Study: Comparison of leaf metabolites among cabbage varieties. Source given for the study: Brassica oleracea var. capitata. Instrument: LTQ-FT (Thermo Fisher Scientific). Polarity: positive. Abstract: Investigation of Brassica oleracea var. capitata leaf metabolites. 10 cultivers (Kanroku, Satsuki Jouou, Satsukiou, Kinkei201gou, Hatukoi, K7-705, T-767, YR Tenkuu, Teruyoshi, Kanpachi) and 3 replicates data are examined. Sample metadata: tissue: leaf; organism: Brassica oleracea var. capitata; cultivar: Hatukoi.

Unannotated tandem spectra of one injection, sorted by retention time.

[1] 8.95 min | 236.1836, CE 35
86.0903 : 100, 87.1826 : 60

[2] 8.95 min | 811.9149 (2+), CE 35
666.3696 : 11, 680.4119 : 53, 722.7485 : 11, 736.7845 : 100, 737.4117 : 37, 738.1023 : 10, 788.5972 : 25, 793.6933 : 12, 1164.5398 : 10, 1165.5503 : 20

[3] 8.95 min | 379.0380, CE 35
310.0896 : 47, 310.9412 : 100

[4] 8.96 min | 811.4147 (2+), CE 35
666.0543 : 14, 680.1422 : 53, 680.9936 : 12, 722.7101 : 12, 736.2552 : 42, 737.0355 : 100, 788.2547 : 20, 793.5779 : 11, 1164.4558 : 16, 1165.5125 : 16

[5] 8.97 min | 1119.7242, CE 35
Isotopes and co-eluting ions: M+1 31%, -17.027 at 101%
536.0061 : 100

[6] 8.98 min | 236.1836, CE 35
151.1687 : 57, 166.1946 : 100, 168.0366 : 13, 172.0792 : 67, 176.0016 : 29, 180.1173 : 29, 190.0325 : 21, 194.0687 : 7, 218.0529 : 78, 219.0334 : 15

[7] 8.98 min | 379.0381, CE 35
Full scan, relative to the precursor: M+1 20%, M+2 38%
309.9648 : 33, 310.9601 : 100

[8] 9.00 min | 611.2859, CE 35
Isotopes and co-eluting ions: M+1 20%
195.1210 : 12, 397.2839 : 44, 398.2738 : 91, 399.3661 : 27, 437.1950 : 12, 448.2066 : 45, 449.2009 : 100, 450.1628 : 32, 578.2300 : 28, 579.2778 : 14

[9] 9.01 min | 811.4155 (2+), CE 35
666.2154 : 15, 679.9843 : 25, 680.6362 : 42, 723.0213 : 19, 736.7188 : 100, 737.4797 : 34, 788.3794 : 21, 794.0975 : 7, 1164.5522 : 12, 1165.5566 : 17

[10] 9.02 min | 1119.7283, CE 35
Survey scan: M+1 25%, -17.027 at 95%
1100.7725 : 100

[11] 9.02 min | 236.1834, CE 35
87.9906 : 13, 158.9999 : 31, 166.0888 : 100, 172.1369 : 77, 176.1030 : 59, 177.0815 : 33, 178.9788 : 13, 180.0865 : 67, 207.9581 : 14, 218.2522 : 59

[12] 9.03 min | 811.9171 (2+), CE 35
666.2405 : 11, 680.2488 : 48, 681.0494 : 18, 723.0341 : 15, 736.7871 : 100, 737.4993 : 43, 788.5657 : 24, 793.7697 : 11, 1165.5699 : 17, 1222.5746 : 10
